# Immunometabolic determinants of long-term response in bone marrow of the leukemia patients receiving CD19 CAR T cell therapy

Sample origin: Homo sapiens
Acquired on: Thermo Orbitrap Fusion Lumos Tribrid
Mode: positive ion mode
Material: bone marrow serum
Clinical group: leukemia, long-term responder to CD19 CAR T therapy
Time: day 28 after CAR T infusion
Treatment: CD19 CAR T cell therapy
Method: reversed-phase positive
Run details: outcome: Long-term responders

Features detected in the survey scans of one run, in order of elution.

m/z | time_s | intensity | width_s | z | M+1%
406.2801 | 682 | 9.2e5 | 11 | - | -
109.0648 | 682 | 8.8e5 | 24 | - | -
518.2962 | 682 | 8.4e5 | 24 | - | -
395.2203 | 682 | 4.7e6 | 4 | - | -
376.2329 | 682 | 4.6e6 | 18 | 1 | 24
346.2224 | 682 | 4.4e6 | 27 | - | -
434.2749 | 682 | 2.4e6 | 20 | - | -
446.2750 | 682 | 2.0e6 | 17 | - | -
118.0651 | 682 | 2.0e6 | 17 | - | -
575.4665 | 682 | 1.7e6 | 5 | 1 | 37
337.1624 | 682 | 1.7e6 | 5 | - | -
295.1155 | 682 | 1.7e6 | 9 | - | -
616.4625 | 682 | 1.7e6 | 3 | - | -
478.3009 | 682 | 1.3e6 | 22 | - | -
475.3766 | 682 | 1.3e6 | 8 | - | -
372.2380 | 682 | 1.3e6 | 19 | - | -
395.1675 | 682 | 1.1e6 | 9 | - | -
311.1471 | 682 | 1.1e6 | 11 | - | -
467.2250 | 682 | 1.0e6 | 8 | - | -
409.1835 | 682 | 9.8e5 | 17 | - | -
610.5041 | 682 | 9.7e5 | 11 | - | -
325.1629 | 682 | 9.6e5 | 17 | - | -
502.3011 | 682 | 9.6e5 | 20 | - | -
174.9569 | 682 | 9.3e5 | 14 | - | -
516.3167 | 682 | 9.0e5 | 28 | - | -
414.2487 | 682 | 8.9e5 | 17 | - | -
341.1574 | 682 | 8.7e5 | 9 | - | -
633.4697 | 682 | 8.6e5 | 2 | - | -
593.4771 | 682 | 8.5e5 | 5 | - | -
716.6666 | 682 | 8.3e5 | 6 | - | -
400.2696 | 682 | 8.3e5 | 11 | - | -
769.5304 | 682 | 8.3e5 | 5 | - | -
391.2521 | 682 | 8.1e5 | 19 | - | -
329.1573 | 682 | 7.9e5 | 3 | - | -
267.1591 | 682 | 7.9e5 | 21 | - | -
511.2513 | 682 | 7.7e5 | 11 | - | -
374.2173 | 683 | 2.1e6 | 19 | - | -
378.2122 | 683 | 1.8e6 | 28 | - | -
462.3063 | 683 | 1.6e6 | 20 | - | -
474.2697 | 683 | 1.2e6 | 27 | - | -
330.1912 | 683 | 1.1e6 | 30 | - | -
758.3703 | 683 | 1.1e6 | 11 | - | -
809.3632 | 683 | 9.3e5 | 7 | - | -
441.2465 | 683 | 9.0e5 | 7 | - | -
867.5990 | 683 | 8.7e5 | 3 | - | -
367.2101 | 683 | 8.4e5 | 12 | - | -
512.2857 | 683 | 7.7e5 | 27 | - | -
838.5802 | 684 | 1.4e6 | 16 | - | -
789.5457 | 684 | 1.2e6 | 8 | - | -
823.5702 | 684 | 1.1e6 | 5 | - | -
742.1194 | 684 | 8.0e5 | 10 | - | -
771.3386 | 684 | 1.5e6 | 14 | - | -
741.9185 | 684 | 1.2e6 | 11 | - | -
738.5132 | 684 | 9.0e5 | 3 | - | -
520.3118 | 685 | 1.1e6 | 19 | - | -
492.2806 | 685 | 8.9e5 | 20 | - | -
779.9432 | 685 | 1.1e6 | 16 | - | -
723.6690 | 685 | 8.8e5 | 4 | - | -
469.2407 | 685 | 7.9e5 | 7 | - | -
360.2381 | 686 | 3.0e6 | 29 | - | -
518.3377 | 686 | 2.7e6 | 3 | - | -
406.2437 | 686 | 2.6e6 | 26 | 1 | 26
411.1992 | 686 | 2.2e6 | 4 | - | -
374.2537 | 686 | 2.1e6 | 30 | - | -
314.1964 | 686 | 1.7e6 | 30 | - | -
404.2281 | 686 | 1.6e6 | 21 | - | -
338.3419 | 686 | 1.5e6 | 5 | - | -
482.3241 | 686 | 1.4e6 | 19 | - | -
390.2124 | 686 | 1.3e6 | 15 | - | -
409.2201 | 686 | 1.2e6 | 14 | - | -
704.4939 | 686 | 1.1e6 | 5 | - | -
484.2546 | 686 | 1.0e6 | 39 | - | -
355.1732 | 686 | 9.7e5 | 7 | - | -
481.2410 | 686 | 9.6e5 | 8 | - | -
123.1168 | 686 | 8.9e5 | 15 | - | -
332.1704 | 686 | 8.7e5 | 19 | - | -
362.2538 | 686 | 8.7e5 | 18 | - | -
535.3974 | 686 | 8.6e5 | 6 | - | -
193.1223 | 686 | 8.3e5 | 14 | - | -
829.7749 | 686 | 8.3e5 | 11 | - | -
422.2750 | 686 | 8.0e5 | 14 | - | -
506.3322 | 686 | 7.9e5 | 24 | - | -
473.2814 | 686 | 3.8e6 | 3 | 1 | 24
615.4593 | 686 | 3.5e6 | 7 | - | -
332.2069 | 686 | 3.5e6 | 16 | - | -
383.2050 | 686 | 2.4e6 | 3 | - | -
388.2330 | 686 | 2.3e6 | 18 | - | -
617.4746 | 686 | 2.2e6 | 4 | - | -
402.2488 | 686 | 2.0e6 | 30 | - | -
577.4823 | 686 | 1.9e6 | 8 | - | -
367.1728 | 686 | 1.9e6 | 9 | - | -
344.2067 | 686 | 1.8e6 | 29 | - | -
418.2801 | 686 | 1.8e6 | 28 | - | -
999.2885 | 686 | 1.8e6 | 15 | - | -
348.2016 | 686 | 1.7e6 | 25 | - | -
906.2587 | 686 | 1.7e6 | 17 | - | -
448.2541 | 686 | 1.6e6 | 19 | - | -
561.4127 | 686 | 1.5e6 | 4 | - | -
309.1313 | 686 | 1.4e6 | 10 | - | -
392.2644 | 686 | 1.3e6 | 13 | - | -
1222.3437 | 686 | 1.2e6 | 9 | - | -
474.3061 | 686 | 1.2e6 | 16 | - | -
488.2854 | 686 | 1.2e6 | 17 | - | -
423.1993 | 686 | 1.1e6 | 4 | - | -
376.1966 | 686 | 1.1e6 | 8 | - | -
339.1796 | 686 | 1.1e6 | 12 | - | -
1001.2860 | 686 | 1.0e6 | 7 | - | -
383.1678 | 686 | 9.6e5 | 8 | - | -
346.1860 | 686 | 9.4e5 | 15 | - | -
450.2698 | 686 | 9.3e5 | 20 | - | -
504.2808 | 686 | 9.2e5 | 10 | - | -
495.2581 | 686 | 8.6e5 | 7 | - | -
506.2959 | 686 | 8.6e5 | 18 | - | -
352.2328 | 686 | 8.4e5 | 10 | - | -
488.3218 | 686 | 8.4e5 | 33 | - | -
365.1937 | 686 | 8.3e5 | 14 | - | -
402.2124 | 686 | 8.2e5 | 13 | - | -
318.1913 | 687 | 4.6e6 | 28 | 1 | 22
390.2487 | 687 | 4.0e6 | 25 | - | -
404.2644 | 687 | 3.7e6 | 30 | 1 | 29
362.2174 | 687 | 3.5e6 | 30 | - | -
420.2594 | 687 | 3.0e6 | 22 | 1 | 33
418.2438 | 687 | 2.7e6 | 12 | - | -
302.1965 | 687 | 2.6e6 | 26 | - | -
353.1572 | 687 | 2.5e6 | 9 | - | -
432.2592 | 687 | 2.4e6 | 17 | - | -
679.4395 | 687 | 2.3e6 | 3 | - | -
360.2017 | 687 | 2.2e6 | 14 | - | -
448.2906 | 687 | 2.1e6 | 15 | - | -
358.2224 | 687 | 1.9e6 | 25 | - | -
397.1834 | 687 | 1.8e6 | 9 | - | -
364.2331 | 687 | 1.8e6 | 14 | - | -
460.2906 | 687 | 1.8e6 | 25 | - | -
439.2305 | 687 | 1.8e6 | 9 | - | -
416.2645 | 687 | 1.8e6 | 26 | - | -
462.2699 | 687 | 1.8e6 | 12 | - | -
517.3869 | 687 | 1.8e6 | 3 | - | -
334.1861 | 687 | 1.6e6 | 24 | - | -
907.2592 | 687 | 1.5e6 | 16 | - | -
425.2148 | 687 | 1.5e6 | 9 | - | -
395.2047 | 687 | 1.5e6 | 14 | - | -
543.4022 | 687 | 1.5e6 | 3 | - | -
266.1387 | 687 | 1.3e6 | 25 | - | -
490.3013 | 687 | 1.3e6 | 26 | - | -
344.2431 | 687 | 1.2e6 | 12 | - | -
444.2956 | 687 | 1.2e6 | 26 | - | -
347.2257 | 687 | 1.1e6 | 12 | - | -
463.3761 | 687 | 1.1e6 | 6 | - | -
437.2146 | 687 | 1.1e6 | 12 | - | -
497.2355 | 687 | 1.0e6 | 3 | - | -
483.2567 | 687 | 1.0e6 | 15 | - | -
839.7802 | 687 | 1.0e6 | 7 | - | -
416.2283 | 687 | 1.0e6 | 17 | - | -
492.3166 | 687 | 9.6e5 | 15 | - | -
400.2331 | 687 | 9.5e5 | 7 | - | -
351.1781 | 687 | 9.3e5 | 19 | - | -
379.1729 | 687 | 9.2e5 | 16 | - | -
325.2009 | 687 | 9.2e5 | 28 | - | -
393.1887 | 687 | 8.7e5 | 6 | - | -
495.4045 | 687 | 8.6e5 | 6 | - | -
372.2017 | 687 | 8.5e5 | 8 | - | -
428.2644 | 687 | 8.3e5 | 6 | - | -
451.2304 | 687 | 8.0e5 | 6 | - | -
165.0910 | 687 | 7.9e5 | 22 | - | -
316.2121 | 687 | 1.6e6 | 28 | - | -
724.5069 | 687 | 1.5e6 | 6 | - | -
767.5333 | 687 | 1.1e6 | 27 | - | -
350.2173 | 687 | 9.5e5 | 22 | - | -
400.2695 | 687 | 8.4e5 | 12 | - | -
306.1914 | 687 | 8.3e5 | 4 | - | -
750.6888 | 688 | 9.3e5 | 4 | - | -
733.3444 | 688 | 8.1e5 | 5 | - | -
300.1808 | 689 | 1.4e6 | 30 | - | -
748.0181 | 689 | 9.1e5 | 3 | - | -
680.4792 | 689 | 8.6e5 | 7 | - | -
791.5523 | 689 | 1.4e6 | 9 | - | -
804.2216 | 689 | 1.1e6 | 4 | - | -
421.3676 | 689 | 1.0e6 | 8 | - | -
774.8703 | 689 | 8.4e5 | 3 | - | -
867.5991 | 690 | 1.6e6 | 6 | - | -
821.5694 | 690 | 1.2e6 | 8 | - | -
430.2437 | 690 | 1.0e6 | 30 | - | -
784.5442 | 690 | 9.5e5 | 11 | - | -
386.2174 | 690 | 9.1e5 | 20 | - | -
706.4888 | 690 | 8.8e5 | 3 | - | -
832.5771 | 690 | 8.7e5 | 7 | - | -
341.1951 | 690 | 8.0e5 | 17 | - | -
760.0276 | 690 | 7.9e5 | 7 | - | -
780.1441 | 690 | 7.7e5 | 7 | - | -
1000.2863 | 690 | 1.6e6 | 10 | - | -
772.5326 | 690 | 1.4e6 | 12 | - | -
998.2879 | 690 | 1.3e6 | 18 | - | -
827.8303 | 690 | 1.1e6 | 4 | - | -
782.9463 | 690 | 1.1e6 | 11 | - | -
827.5979 | 690 | 9.4e5 | 5 | - | -
831.0733 | 690 | 8.3e5 | 4 | 2 | 68
849.9887 | 690 | 7.8e5 | 9 | - | -
791.7513 | 691 | 1.1e6 | 6 | - | -
765.1969 | 691 | 1.0e6 | 10 | - | -
165.1135 | 691 | 8.9e5 | 8 | - | -
711.4983 | 691 | 8.5e5 | 9 | - | -
757.6933 | 691 | 8.0e5 | 6 | - | -
803.3601 | 691 | 8.4e5 | 7 | - | -
809.1624 | 691 | 7.9e5 | 8 | - | -
467.2250 | 691 | 7.9e5 | 3 | - | -
719.0016 | 691 | 7.7e5 | 4 | - | -
387.7748 | 692 | 3.6e6 | 2 | - | -
249.6473 | 692 | 3.0e6 | 3 | - | -
249.1479 | 692 | 2.9e6 | 4 | - | -
341.3050 | 692 | 2.1e6 | 2 | - | -
468.4410 | 692 | 1.9e6 | 5 | 1 | 45
423.3836 | 692 | 1.6e6 | 4 | - | -
190.9987 | 692 | 1.3e6 | 5 | - | -
686.4848 | 692 | 9.8e5 | 6 | - | -
405.3728 | 692 | 8.8e5 | 3 | - | -
755.0298 | 692 | 8.7e5 | 4 | - | -
738.5149 | 692 | 1.2e6 | 9 | - | -
100.5128 | 692 | 1.2e6 | 6 | - | -
777.5392 | 692 | 8.3e5 | 7 | - | -
820.9711 | 692 | 7.8e5 | 11 | - | -
774.3424 | 693 | 1.1e6 | 6 | - | -
773.9415 | 693 | 1.0e6 | 7 | - | -
735.5092 | 693 | 8.5e5 | 3 | 2 | 89
687.4811 | 693 | 8.1e5 | 11 | - | -
674.4813 | 694 | 1.2e6 | 5 | - | -
645.4652 | 694 | 1.1e6 | 3 | - | -
744.7220 | 694 | 1.0e6 | 8 | - | -
667.4781 | 694 | 9.6e5 | 2 | - | -
733.5132 | 694 | 1.3e6 | 11 | - | -
771.5388 | 694 | 1.1e6 | 11 | - | -
537.1914 | 694 | 1.1e6 | 3 | - | -
743.3507 | 694 | 7.9e5 | 6 | - | -
610.1839 | 695 | 1.8e6 | 6 | 1 | 44
623.4524 | 695 | 1.5e6 | 3 | - | -
753.5257 | 695 | 1.4e6 | 9 | - | -
753.7288 | 695 | 1.3e6 | 7 | - | -
641.1898 | 695 | 1.0e6 | 3 | - | -
629.2348 | 695 | 9.0e5 | 4 | - | -
775.5365 | 695 | 8.9e5 | 7 | - | -
744.9227 | 695 | 8.7e5 | 4 | - | -
726.0063 | 695 | 8.5e5 | 8 | - | -
783.1470 | 695 | 8.4e5 | 12 | - | -
743.5168 | 695 | 7.7e5 | 4 | - | -
581.2394 | 695 | 4.4e6 | 3 | 1 | 38
1169.5313 | 695 | 2.8e6 | 2 | 1 | 67
607.2528 | 695 | 2.4e6 | 3 | - | -
283.1077 | 695 | 2.2e6 | 3 | - | -
1168.5243 | 695 | 1.5e6 | 2 | - | -
285.1234 | 695 | 1.4e6 | 3 | - | -
745.5198 | 695 | 1.3e6 | 4 | - | -
284.1156 | 695 | 1.3e6 | 4 | - | -
603.2217 | 695 | 1.3e6 | 3 | - | -
774.1419 | 695 | 1.1e6 | 7 | - | -
765.5360 | 695 | 1.1e6 | 6 | - | -
683.2151 | 695 | 1.0e6 | 5 | - | -
735.8468 | 695 | 9.4e5 | 7 | - | -
601.4398 | 695 | 8.8e5 | 2 | - | -
112.5197 | 695 | 8.0e5 | 12 | - | -
642.1888 | 696 | 2.6e6 | 4 | 1 | 51
823.5696 | 696 | 1.1e6 | 8 | - | -
563.4280 | 696 | 2.8e6 | 3 | 1 | 28
782.7463 | 696 | 1.3e6 | 10 | - | -
578.4858 | 696 | 9.6e5 | 20 | - | -
879.6087 | 696 | 8.5e5 | 8 | - | -
774.5405 | 697 | 1.3e6 | 14 | - | -
794.7564 | 697 | 8.0e5 | 6 | - | -
788.5514 | 697 | 9.7e5 | 3 | - | -
869.2542 | 698 | 1.2e6 | 2 | 1 | 60
543.4024 | 698 | 8.5e5 | 6 | - | -
746.0840 | 699 | 1.9e6 | 4 | 1 | 53
175.9547 | 699 | 1.3e6 | 5 | - | -
508.2797 | 699 | 9.5e5 | 3 | - | -
249.1479 | 699 | 4.5e6 | 5 | - | -
566.4298 | 699 | 3.9e6 | 4 | - | -
739.6059 | 699 | 3.3e6 | 3 | 1 | 46
249.6472 | 699 | 3.2e6 | 5 | - | -
376.3422 | 699 | 3.0e6 | 3 | - | -
250.1449 | 699 | 1.4e6 | 15 | - | -
267.2683 | 699 | 1.2e6 | 3 | - | -
284.2949 | 700 | 3.6e6 | 3 | - | -
521.4198 | 700 | 1.1e6 | 5 | - | -
503.4084 | 700 | 8.8e5 | 11 | - | -
745.5844 | 700 | 8.4e5 | 3 | - | -
568.4278 | 700 | 5.2e6 | 3 | 1 | 35
615.4595 | 700 | 2.8e6 | 9 | 1 | 34
575.4668 | 700 | 1.6e6 | 7 | - | -
559.4719 | 700 | 1.2e6 | 14 | 1 | 41
596.4952 | 700 | 8.3e5 | 8 | - | -
355.0699 | 701 | 3.9e6 | 3 | 1 | 22
371.1012 | 701 | 3.6e6 | 3 | 1 | 40
178.2873 | 701 | 3.0e6 | 3 | - | -
445.1200 | 701 | 1.9e6 | 2 | - | -
593.4770 | 701 | 1.3e6 | 7 | 1 | 50
591.4600 | 701 | 1.2e6 | 11 | - | -
766.5363 | 701 | 1.1e6 | 20 | - | -
223.0638 | 701 | 1.0e6 | 2 | - | -
429.0888 | 701 | 9.1e5 | 2 | - | -
248.0590 | 701 | 8.0e5 | 3 | - | -
656.2261 | 701 | 4.9e6 | 3 | 1 | 64
728.5085 | 701 | 1.4e6 | 5 | - | -
832.5787 | 701 | 1.3e6 | 7 | - | -
765.5363 | 701 | 1.3e6 | 6 | - | -
753.5273 | 701 | 1.1e6 | 3 | - | -
756.7320 | 701 | 1.1e6 | 7 | - | -
823.7754 | 701 | 1.0e6 | 2 | - | -
310.3106 | 701 | 1.0e6 | 3 | - | -
777.2075 | 701 | 1.0e6 | 4 | - | -
785.5471 | 701 | 1.0e6 | 7 | - | -
757.5236 | 701 | 9.1e5 | 3 | - | -
745.5204 | 701 | 8.6e5 | 11 | - | -
141.9833 | 702 | 5.0e6 | 7 | - | -
774.1419 | 702 | 9.8e5 | 7 | - | -
342.2275 | 702 | 7.7e5 | 29 | - | -
765.3362 | 703 | 1.2e6 | 10 | - | -
744.5189 | 703 | 8.9e5 | 5 | - | -
577.4823 | 703 | 2.5e6 | 16 | - | -
537.1916 | 703 | 1.6e6 | 3 | - | -
730.6772 | 703 | 8.9e5 | 8 | 2 | 61
738.0142 | 704 | 1.1e6 | 5 | - | -
100.0139 | 704 | 8.8e5 | 11 | - | -
736.3178 | 704 | 8.5e5 | 7 | - | -
595.4931 | 704 | 1.5e6 | 11 | - | -
785.7492 | 704 | 9.7e5 | 9 | - | -
814.9692 | 704 | 7.8e5 | 4 | - | -
747.5260 | 705 | 1.0e6 | 12 | - | -
794.7575 | 705 | 8.4e5 | 7 | - | -
731.5062 | 705 | 7.9e5 | 11 | - | -
612.5196 | 707 | 1.3e6 | 22 | - | -
279.2319 | 707 | 1.1e6 | 7 | - | -
820.5718 | 707 | 8.2e5 | 6 | - | -
756.5292 | 707 | 1.2e6 | 5 | - | -
762.5311 | 707 | 1.0e6 | 9 | - | -
640.5508 | 707 | 9.2e5 | 16 | 1 | 42
762.6991 | 708 | 8.5e5 | 3 | - | -
823.9761 | 708 | 8.4e5 | 6 | - | -
141.9833 | 711 | 4.2e6 | 20 | - | -
178.2897 | 711 | 2.4e6 | 2 | - | -
747.8563 | 711 | 8.0e5 | 11 | - | -
430.2800 | 712 | 1.2e6 | 68 | - | -
806.1635 | 712 | 8.4e5 | 8 | - | -
789.5486 | 712 | 8.4e5 | 4 | - | -
1194.8156 | 713 | 3.0e6 | 5 | 1 | 77
178.2892 | 713 | 1.9e6 | 2 | - | -
392.2644 | 713 | 9.1e5 | 37 | - | -
748.5227 | 713 | 9.1e5 | 6 | - | -
350.2173 | 714 | 8.3e5 | 37 | - | -
432.2956 | 715 | 1.6e6 | 36 | - | -
519.4025 | 715 | 8.9e5 | 7 | - | -
347.2258 | 715 | 8.6e5 | 27 | - | -
779.5427 | 715 | 8.6e5 | 19 | - | -
464.2852 | 716 | 1.3e6 | 13 | - | -
328.2119 | 716 | 9.9e5 | 34 | - | -
400.2331 | 716 | 8.4e5 | 26 | - | -
473.3181 | 716 | 3.2e6 | 3 | 1 | 18
518.3753 | 716 | 1.9e6 | 3 | - | -
670.4401 | 716 | 1.3e6 | 6 | - | -
423.2520 | 716 | 1.2e6 | 3 | - | -
532.3117 | 716 | 1.0e6 | 12 | - | -
408.2593 | 716 | 8.9e5 | 21 | - | -
402.2852 | 716 | 8.4e5 | 31 | - | -
446.2385 | 716 | 8.4e5 | 11 | - | -
512.2857 | 716 | 8.3e5 | 59 | - | -
718.5062 | 716 | 7.9e5 | 16 | - | -
934.6405 | 717 | 2.8e6 | 3 | 1 | 62
125.0902 | 717 | 2.0e6 | 2 | - | -
939.5949 | 717 | 7.8e5 | 3 | - | -
126.1025 | 717 | 3.6e6 | 4 | - | -
111.0916 | 717 | 3.3e6 | 4 | - | -
112.0869 | 717 | 2.3e6 | 4 | - | -
110.0713 | 717 | 2.1e6 | 5 | - | -
153.1135 | 717 | 2.0e6 | 4 | - | -
178.2876 | 717 | 2.0e6 | 3 | - | -
128.1182 | 717 | 1.4e6 | 4 | - | -
625.3820 | 717 | 1.0e6 | 6 | 1 | 61
794.5539 | 718 | 9.5e5 | 6 | - | -
348.2381 | 718 | 1.1e6 | 36 | - | -
536.1655 | 719 | 1.2e6 | 7 | - | -
740.5203 | 720 | 1.1e6 | 24 | - | -
459.3025 | 720 | 3.8e6 | 3 | 1 | 34
330.2276 | 720 | 1.6e6 | 59 | - | -
151.0978 | 720 | 1.4e6 | 7 | - | -
476.3271 | 720 | 1.3e6 | 3 | - | -
217.1047 | 720 | 1.1e6 | 60 | - | -
534.3699 | 722 | 1.7e6 | 3 | 1 | 43
489.3129 | 723 | 3.0e6 | 3 | - | -
774.5387 | 723 | 8.9e5 | 11 | - | -
537.1917 | 725 | 1.5e6 | 8 | 1 | 50
281.2475 | 725 | 1.0e6 | 10 | - | -
299.2584 | 725 | 9.0e5 | 11 | - | -
642.5665 | 725 | 8.4e5 | 10 | 1 | 54
413.2534 | 727 | 1.4e6 | 3 | - | -
684.2029 | 728 | 1.4e6 | 8 | 1 | 56
614.5352 | 728 | 1.1e6 | 10 | 1 | 52
178.2881 | 728 | 2.7e6 | 5 | - | -
111.0202 | 730 | 4.4e6 | 12 | - | -
510.4879 | 730 | 1.2e6 | 5 | - | -
465.4302 | 730 | 9.2e5 | 3 | - | -
334.2225 | 731 | 1.2e6 | 35 | - | -
324.3262 | 732 | 1.9e6 | 3 | 1 | 23
597.4492 | 732 | 8.8e5 | 4 | - | -
